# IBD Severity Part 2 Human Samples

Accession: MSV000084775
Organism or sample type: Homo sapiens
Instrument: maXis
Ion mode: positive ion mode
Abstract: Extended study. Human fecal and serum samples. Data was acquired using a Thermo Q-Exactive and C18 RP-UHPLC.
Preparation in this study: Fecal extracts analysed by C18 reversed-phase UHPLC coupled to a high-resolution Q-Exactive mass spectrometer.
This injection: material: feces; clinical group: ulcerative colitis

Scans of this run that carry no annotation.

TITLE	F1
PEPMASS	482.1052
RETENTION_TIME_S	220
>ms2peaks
92.049,11.3
95.061,12.1
108.044,37.0
156.011,53.7
168.067,10.7
259.110,21.8
260.119,100.0
261.117,48.2
291.100,16.3
303.049,20.0
327.090,27.3
328.096,19.3
340.075,42.2
341.080,13.6

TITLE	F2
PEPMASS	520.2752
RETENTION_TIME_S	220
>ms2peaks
86.098,32.8
89.060,45.7
133.086,100.0
173.080,19.4
177.112,30.3
217.108,24.4
301.149,20.0
305.159,33.9
349.187,20.4
393.212,62.1
437.229,20.4
438.239,24.6
459.226,20.6
481.263,21.7

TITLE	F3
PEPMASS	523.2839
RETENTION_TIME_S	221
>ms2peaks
87.044,15.3
89.059,52.3
133.086,100.0
177.113,38.8
199.097,15.8
239.150,14.2
243.124,14.1
261.129,12.7
287.147,25.2
393.212,15.0
520.264,83.8
520.765,87.5
521.262,49.7
521.764,13.4

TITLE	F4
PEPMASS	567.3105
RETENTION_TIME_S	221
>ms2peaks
89.061,15.3
133.088,12.4
261.134,7.5
262.140,5.9
305.155,7.3
393.215,13.0
437.226,6.7
505.855,5.2
521.256,6.7
550.127,5.7
564.289,100.0
564.789,71.7
565.292,37.6
565.789,17.1

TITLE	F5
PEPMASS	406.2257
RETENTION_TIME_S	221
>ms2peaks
89.061,69.5
120.082,49.3
132.100,61.6
144.080,44.9
157.018,42.8
174.069,61.6
188.073,44.9
273.090,54.3
279.136,82.6
324.691,44.2
349.701,42.0
403.210,44.2
403.717,77.5
404.199,100.0

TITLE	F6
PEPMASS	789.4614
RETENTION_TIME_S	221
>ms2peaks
80.947,34.3
785.420,100.0

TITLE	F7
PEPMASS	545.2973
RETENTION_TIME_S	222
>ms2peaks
87.045,4.4
89.060,10.8
111.043,4.2
133.085,18.8
155.070,3.6
177.113,4.7
199.096,3.9
217.105,7.8
305.159,5.9
349.185,6.5
542.276,100.0
542.778,64.5
543.279,25.0
543.783,8.4

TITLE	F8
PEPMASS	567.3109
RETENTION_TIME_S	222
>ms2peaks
89.061,23.6
133.085,33.9
155.071,7.3
217.110,8.4
239.151,7.5
437.234,10.1
538.048,8.4
545.272,7.8
549.138,19.0
550.137,7.1
564.293,100.0
564.795,61.8
565.287,16.2
565.793,13.5

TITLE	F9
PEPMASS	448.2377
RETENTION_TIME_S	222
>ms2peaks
89.060,26.2
111.045,27.8
129.055,19.9
287.150,25.5
288.129,19.9
291.193,21.5
306.173,19.5
347.166,22.5
380.160,23.2
393.201,22.5
432.123,65.2
433.121,22.9
445.219,85.5
445.718,100.0

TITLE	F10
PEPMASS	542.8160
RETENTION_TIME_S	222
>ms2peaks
87.044,24.7
89.059,100.0
111.045,16.5
133.086,58.6
155.071,16.2
177.112,15.5
217.104,24.3
261.130,40.2
305.156,14.2
350.194,12.2
393.210,35.5
437.238,24.2
438.242,12.5
521.263,14.4

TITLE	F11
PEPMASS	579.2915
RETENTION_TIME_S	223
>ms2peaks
89.059,12.3
133.086,14.3
173.078,6.8
177.113,6.1
217.107,10.1
305.163,7.6
393.216,7.9
545.286,100.0
545.791,50.8
546.288,29.6
546.781,7.3
553.269,30.4
553.772,23.2
554.265,10.3

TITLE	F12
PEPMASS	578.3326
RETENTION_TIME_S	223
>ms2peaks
89.060,22.6
133.086,50.0
177.112,14.3
217.102,9.6
261.132,18.4
305.158,13.8
349.181,12.6
393.216,13.6
437.238,14.0
545.285,100.0
545.786,28.1
546.290,13.7
553.270,34.2
553.779,10.6

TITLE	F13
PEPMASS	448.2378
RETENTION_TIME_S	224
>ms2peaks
205.099,40.7
238.080,39.3
263.074,49.0
299.126,45.5
313.660,45.5
391.172,45.5
415.111,45.5
432.124,75.9
445.719,100.0

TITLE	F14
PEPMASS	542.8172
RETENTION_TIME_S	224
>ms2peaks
87.043,10.7
89.060,71.3
111.044,13.9
131.072,15.2
133.086,100.0
155.072,18.1
177.112,21.0
195.124,11.5
261.130,10.3
287.149,12.2
331.175,9.9
349.181,9.7
419.227,11.3
437.238,9.8

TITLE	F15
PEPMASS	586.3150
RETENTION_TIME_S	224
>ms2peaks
89.059,86.9
133.086,84.1
155.071,52.9
177.111,51.6
217.105,100.0
239.148,36.2
243.124,55.6
261.138,52.5
287.144,48.0
305.163,43.0
435.216,40.3
437.236,44.3
459.228,59.7
578.319,39.8

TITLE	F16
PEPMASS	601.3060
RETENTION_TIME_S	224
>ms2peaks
133.087,4.2
173.080,3.4
261.132,3.4
343.158,4.2
464.187,4.4
567.298,100.0
567.800,68.8
568.300,24.7
575.283,56.5
575.785,23.9
576.286,14.0
576.791,4.7
578.286,9.9
578.792,5.8

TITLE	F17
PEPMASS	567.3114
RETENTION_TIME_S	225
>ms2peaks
89.060,17.1
133.086,13.7
177.112,7.0
261.132,5.9
305.157,4.9
349.183,7.7
437.231,5.8
526.753,6.9
535.760,17.7
536.267,11.2
564.291,100.0
564.792,76.5
565.292,30.4
565.782,16.3

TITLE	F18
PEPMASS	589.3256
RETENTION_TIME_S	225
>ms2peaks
87.047,8.5
89.060,35.2
131.068,6.3
133.085,31.9
177.111,14.5
195.121,6.0
243.121,6.6
303.137,6.1
331.173,6.8
481.258,10.5
586.305,100.0
586.802,46.7
587.307,19.1
587.799,8.4

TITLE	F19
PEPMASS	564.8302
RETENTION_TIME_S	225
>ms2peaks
89.059,66.9
133.086,100.0
177.113,48.1
217.108,33.3
243.121,19.1
261.130,31.0
305.159,21.4
349.181,33.7
393.210,47.1
437.238,26.9
481.259,19.0
535.765,55.2
536.260,27.8
549.134,27.1

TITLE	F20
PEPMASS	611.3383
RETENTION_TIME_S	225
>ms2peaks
89.060,5.0
217.106,8.2
261.137,5.6
305.157,7.5
343.175,5.2
344.174,4.8
349.181,10.5
393.209,5.9
590.302,6.3
600.334,8.7
608.313,100.0
608.822,46.7
609.315,41.3
609.819,11.6

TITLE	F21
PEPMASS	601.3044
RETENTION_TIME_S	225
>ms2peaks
89.060,9.5
133.086,12.4
261.133,11.5
305.162,8.5
349.180,6.9
393.209,7.8
437.235,7.3
567.299,100.0
567.802,75.6
568.303,20.8
575.281,39.8
575.784,23.0
576.290,6.4
578.294,9.2

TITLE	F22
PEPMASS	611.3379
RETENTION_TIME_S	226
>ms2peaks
89.059,11.5
133.085,12.6
177.111,8.6
217.105,5.1
261.129,5.8
305.157,4.0
393.216,4.9
437.236,7.8
481.257,5.9
600.331,5.6
608.315,100.0
608.819,41.7
609.320,30.4
609.821,11.9

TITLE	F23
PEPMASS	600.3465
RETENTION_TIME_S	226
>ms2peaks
89.060,64.1
133.085,88.7
177.111,24.2
217.104,26.4
261.128,14.5
305.157,25.9
349.186,24.5
393.212,20.0
437.235,39.5
567.296,100.0
567.800,42.8
575.277,32.8
575.788,17.2
597.300,19.6

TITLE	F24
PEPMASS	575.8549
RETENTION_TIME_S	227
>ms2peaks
87.046,12.6
89.060,68.7
111.042,12.4
133.085,100.0
155.071,14.3
177.112,29.5
199.095,15.9
217.106,37.6
261.131,32.1
305.158,29.5
349.183,26.0
393.209,30.1
437.235,45.6
481.263,19.5

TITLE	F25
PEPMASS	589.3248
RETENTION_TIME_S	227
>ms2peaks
89.060,19.5
133.086,19.7
177.113,8.0
261.128,3.6
287.146,4.2
305.158,4.6
349.183,4.4
393.206,4.5
437.235,4.5
578.324,3.4
586.305,100.0
586.806,54.5
587.305,19.6
587.807,9.9

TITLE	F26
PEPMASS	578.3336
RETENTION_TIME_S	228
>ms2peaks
87.044,19.1
89.060,100.0
133.085,95.2
173.078,17.9
177.111,38.0
217.105,24.3
243.122,40.0
261.131,53.2
305.161,46.4
349.185,47.9
381.068,19.1
393.207,58.6
437.235,56.7
578.325,23.5

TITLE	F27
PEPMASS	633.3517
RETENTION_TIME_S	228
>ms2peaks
89.059,10.6
133.086,17.1
147.076,4.0
217.102,3.8
243.126,4.4
305.159,5.1
331.180,3.9
393.206,5.0
437.238,4.5
612.319,4.3
630.330,100.0
630.830,50.3
631.331,39.5
631.835,7.5

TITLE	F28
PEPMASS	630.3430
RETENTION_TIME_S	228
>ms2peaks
87.042,17.6
89.059,57.4
133.086,100.0
177.111,26.8
261.130,23.8
305.157,28.4
349.186,24.0
375.191,13.6
393.210,35.9
394.212,14.5
437.235,21.0
481.257,14.4
622.350,32.4
622.843,16.9

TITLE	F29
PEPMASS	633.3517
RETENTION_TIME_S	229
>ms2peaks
89.061,14.4
133.086,18.1
175.098,6.1
177.114,10.2
261.131,8.7
305.158,6.7
349.191,6.7
371.229,6.5
437.235,9.1
622.353,7.0
630.328,100.0
630.831,80.0
631.333,32.4
631.827,7.5

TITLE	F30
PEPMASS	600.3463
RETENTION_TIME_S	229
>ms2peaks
89.060,65.9
111.044,12.1
133.086,100.0
173.077,14.1
177.111,26.0
217.103,15.4
261.130,25.8
287.146,25.3
305.157,34.8
349.182,29.0
393.209,28.4
437.237,29.0
438.239,14.3
481.259,17.7

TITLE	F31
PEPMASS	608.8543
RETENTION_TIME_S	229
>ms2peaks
89.060,53.8
131.069,17.1
133.086,100.0
155.071,17.5
177.113,50.8
243.124,30.3
261.131,29.2
287.150,16.9
305.154,23.1
349.187,28.8
393.206,24.3
437.231,17.7
481.265,17.4
600.333,30.7

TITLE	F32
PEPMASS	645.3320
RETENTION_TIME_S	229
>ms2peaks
133.087,8.5
177.111,6.9
261.134,7.1
305.157,7.9
349.184,6.0
393.210,7.2
611.323,100.0
611.826,75.5
612.329,33.7
612.831,7.4
619.307,53.8
619.806,30.7
620.304,19.6
622.319,6.1

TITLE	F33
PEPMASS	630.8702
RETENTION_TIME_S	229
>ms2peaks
89.060,86.3
133.087,100.0
155.070,21.3
177.110,54.7
195.126,17.1
217.105,14.5
265.166,14.2
283.174,31.9
287.145,16.6
393.209,32.4
419.238,18.5
437.241,52.4
477.236,14.6
481.266,43.9

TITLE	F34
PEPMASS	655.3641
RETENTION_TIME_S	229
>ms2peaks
89.060,9.4
133.086,17.8
143.118,5.0
177.112,6.1
243.123,4.7
261.131,14.2
288.163,4.9
393.215,5.0
437.238,6.4
589.331,4.8
652.343,100.0
652.848,46.5
653.345,25.8
653.840,6.6

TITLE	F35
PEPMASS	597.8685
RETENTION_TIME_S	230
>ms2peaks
89.060,69.2
133.086,100.0
177.113,37.1
199.098,23.8
217.103,21.8
243.123,17.7
261.131,28.3
287.151,27.1
305.158,30.2
349.186,28.8
393.208,42.9
437.238,47.4
481.261,26.5
525.289,19.7

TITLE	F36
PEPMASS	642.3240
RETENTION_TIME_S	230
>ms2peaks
89.059,9.9
133.086,19.1
177.112,11.7
261.129,12.1
305.158,15.6
349.180,13.9
393.212,9.3
437.234,14.1
611.325,100.0
611.829,39.5
612.328,19.8
619.309,58.8
619.810,46.8
620.311,18.2

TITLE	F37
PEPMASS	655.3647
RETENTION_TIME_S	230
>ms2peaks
89.061,9.7
133.087,15.1
177.110,5.2
217.105,7.4
305.160,11.5
349.185,5.8
393.213,6.5
437.237,8.3
481.263,5.5
525.288,6.8
652.343,100.0
652.845,76.9
653.346,25.5
653.850,7.6

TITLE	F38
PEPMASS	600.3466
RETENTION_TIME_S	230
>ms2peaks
87.043,14.7
89.060,60.4
133.086,100.0
177.113,27.0
217.104,22.3
239.148,16.6
261.127,29.0
287.148,15.2
305.158,51.7
349.186,26.0
393.210,42.8
437.232,33.0
481.263,34.5
525.290,15.2

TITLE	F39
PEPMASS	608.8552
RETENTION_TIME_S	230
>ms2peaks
87.045,11.8
89.060,63.1
111.044,17.2
133.086,100.0
155.069,11.6
177.111,56.2
221.139,12.1
243.126,16.0
261.132,11.6
283.173,11.8
305.159,20.9
331.176,14.3
393.209,15.2
481.260,14.9

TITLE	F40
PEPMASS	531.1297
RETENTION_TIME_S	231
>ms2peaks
113.020,6.4
183.080,6.0
184.087,32.5
185.097,24.2
197.071,17.9
213.065,7.5
261.029,9.7
291.126,49.9
292.127,4.6
355.086,100.0
356.090,38.6
357.087,6.2
395.033,5.4
436.181,4.5

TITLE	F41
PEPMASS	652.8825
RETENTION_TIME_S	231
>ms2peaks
89.060,42.5
133.086,100.0
221.139,41.7
261.132,22.5
305.156,26.4
331.177,16.6
339.128,21.0
349.186,26.4
415.253,22.9
437.241,49.0
481.266,17.9
525.290,26.4
644.355,25.0
644.857,26.1

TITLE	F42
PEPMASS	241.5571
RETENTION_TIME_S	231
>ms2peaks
67.042,37.3
94.052,100.0
95.059,27.4
140.060,11.2
154.066,11.3
157.004,8.8
166.065,32.5
167.074,92.5
168.079,45.2
183.069,24.5
199.064,14.8
203.053,7.3
215.060,34.9
216.060,8.8

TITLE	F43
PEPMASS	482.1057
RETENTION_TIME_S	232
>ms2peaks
95.060,14.7
167.074,17.1
168.072,8.8
182.084,11.8
259.110,25.2
260.118,100.0
261.125,78.8
262.131,13.8
276.114,38.7
277.119,9.0
291.100,18.9
292.108,53.4
293.112,11.8
416.117,9.1

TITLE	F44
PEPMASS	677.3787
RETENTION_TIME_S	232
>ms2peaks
89.059,6.4
133.087,10.6
221.141,7.1
305.158,6.1
349.179,10.5
393.213,5.8
437.229,11.8
438.238,6.8
630.809,4.5
666.370,4.9
674.358,100.0
674.856,40.0
675.359,37.6
675.852,9.9

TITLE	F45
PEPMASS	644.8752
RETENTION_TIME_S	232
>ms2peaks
89.060,54.1
133.086,100.0
177.112,47.4
217.105,17.7
243.122,15.6
261.131,34.3
305.157,39.4
349.185,25.5
393.211,20.7
437.233,20.0
481.264,22.8
525.295,27.9
611.320,23.0
611.832,18.6

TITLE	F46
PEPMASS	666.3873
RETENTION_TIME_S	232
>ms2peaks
89.060,23.4
133.085,66.6
177.114,29.0
261.136,16.3
283.176,14.4
305.158,16.9
393.209,32.5
437.233,14.7
633.336,100.0
633.838,61.4
634.338,33.5
641.322,85.4
641.821,51.0
642.327,16.9

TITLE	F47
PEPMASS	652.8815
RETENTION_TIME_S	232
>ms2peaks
89.060,35.6
131.069,10.8
133.086,100.0
134.092,12.2
177.111,51.7
217.107,11.5
221.137,10.2
239.150,14.0
287.150,11.3
305.157,10.5
327.203,10.3
331.175,17.8
371.222,11.4
419.234,9.8

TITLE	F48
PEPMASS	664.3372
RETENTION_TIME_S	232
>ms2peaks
89.059,25.5
133.086,85.8
177.114,24.0
261.135,16.8
305.159,18.7
349.180,21.1
393.209,34.4
437.238,35.8
481.264,22.8
633.336,100.0
633.842,39.4
641.318,64.8
641.818,39.6
642.324,20.4

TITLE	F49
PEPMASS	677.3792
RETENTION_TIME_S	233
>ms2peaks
89.060,15.1
131.070,6.3
133.086,43.6
177.111,22.9
305.164,6.6
327.199,6.3
393.212,7.7
437.240,15.3
481.262,7.8
525.284,10.5
674.357,100.0
674.855,55.7
675.362,35.6
675.862,5.4

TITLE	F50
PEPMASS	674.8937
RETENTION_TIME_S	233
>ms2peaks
87.045,20.3
89.060,60.2
133.087,100.0
177.111,56.1
305.156,32.4
311.076,16.1
327.206,24.5
331.173,16.9
371.226,17.2
419.234,17.5
437.243,20.2
481.261,19.2
666.352,21.5
666.872,17.2

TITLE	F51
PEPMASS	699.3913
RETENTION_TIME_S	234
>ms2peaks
133.085,30.0
177.113,9.5
261.130,14.1
305.160,11.5
349.183,26.2
355.040,9.7
437.233,9.8
481.262,12.6
644.010,11.7
652.307,11.3
696.368,90.6
696.874,100.0
697.361,30.3
697.876,11.2

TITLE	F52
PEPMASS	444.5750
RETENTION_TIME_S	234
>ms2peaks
89.061,29.4
233.166,27.9
261.128,33.8
272.075,27.9
291.189,32.8
321.149,28.4
325.029,39.7
332.689,29.4
393.208,31.9
442.892,100.0

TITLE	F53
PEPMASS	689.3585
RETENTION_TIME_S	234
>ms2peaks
89.060,27.5
133.086,32.2
134.093,14.1
177.113,19.5
305.157,19.7
349.186,23.2
393.213,23.0
437.234,14.6
655.350,100.0
655.854,86.7
656.357,51.5
663.334,61.5
663.836,50.1
664.346,18.6

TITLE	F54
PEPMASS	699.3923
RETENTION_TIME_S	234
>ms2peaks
89.060,16.6
133.085,17.0
175.095,7.1
177.112,15.4
305.161,11.9
349.182,17.2
393.207,11.2
525.293,8.3
644.013,8.9
688.394,8.1
696.367,100.0
696.872,80.1
697.373,38.1
697.866,14.8

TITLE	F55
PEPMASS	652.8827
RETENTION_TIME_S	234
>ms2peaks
87.044,11.8
89.061,68.4
133.086,100.0
177.112,42.7
178.116,12.2
195.124,13.6
287.150,24.4
305.161,13.6
331.176,13.2
349.187,14.6
437.237,21.8
481.267,16.4
644.366,16.2
644.861,13.3

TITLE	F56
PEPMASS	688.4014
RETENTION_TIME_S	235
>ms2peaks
89.059,42.1
133.086,100.0
177.114,28.9
331.175,17.1
349.182,39.7
437.229,21.2
481.256,23.5
525.285,16.8
655.351,96.2
655.855,64.6
656.347,20.5
663.332,65.6
663.837,25.4
685.358,18.2

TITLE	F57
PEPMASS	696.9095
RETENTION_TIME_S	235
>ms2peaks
89.060,45.7
133.086,100.0
177.112,65.3
261.130,28.6
305.158,25.5
327.201,38.0
349.181,69.5
393.205,20.7
437.240,47.5
525.284,29.9
688.386,49.9
688.886,27.7
689.399,29.7
694.353,30.8

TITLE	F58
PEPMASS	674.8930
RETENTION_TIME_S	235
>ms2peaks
89.060,60.7
133.086,100.0
177.112,53.9
195.123,14.5
221.136,15.4
261.128,9.4
283.177,15.2
331.174,15.1
349.186,12.8
419.232,9.9
437.234,17.8
481.259,11.4
569.312,9.3
666.376,25.4

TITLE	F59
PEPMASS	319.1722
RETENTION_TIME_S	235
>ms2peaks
91.054,5.1
106.066,5.9
107.073,8.3
130.063,5.1
132.078,6.7
134.061,18.8
135.066,6.0
138.089,6.6
148.076,100.0
149.082,9.4
166.086,54.3
176.073,11.2
177.076,7.7
194.079,21.2

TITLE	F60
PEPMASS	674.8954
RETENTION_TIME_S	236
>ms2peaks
89.060,65.6
133.086,100.0
137.058,12.2
177.112,66.1
239.150,15.5
243.125,14.0
261.132,15.1
287.148,13.9
305.158,20.5
349.187,23.1
437.232,13.1
481.260,15.9
666.367,23.6
666.882,18.3
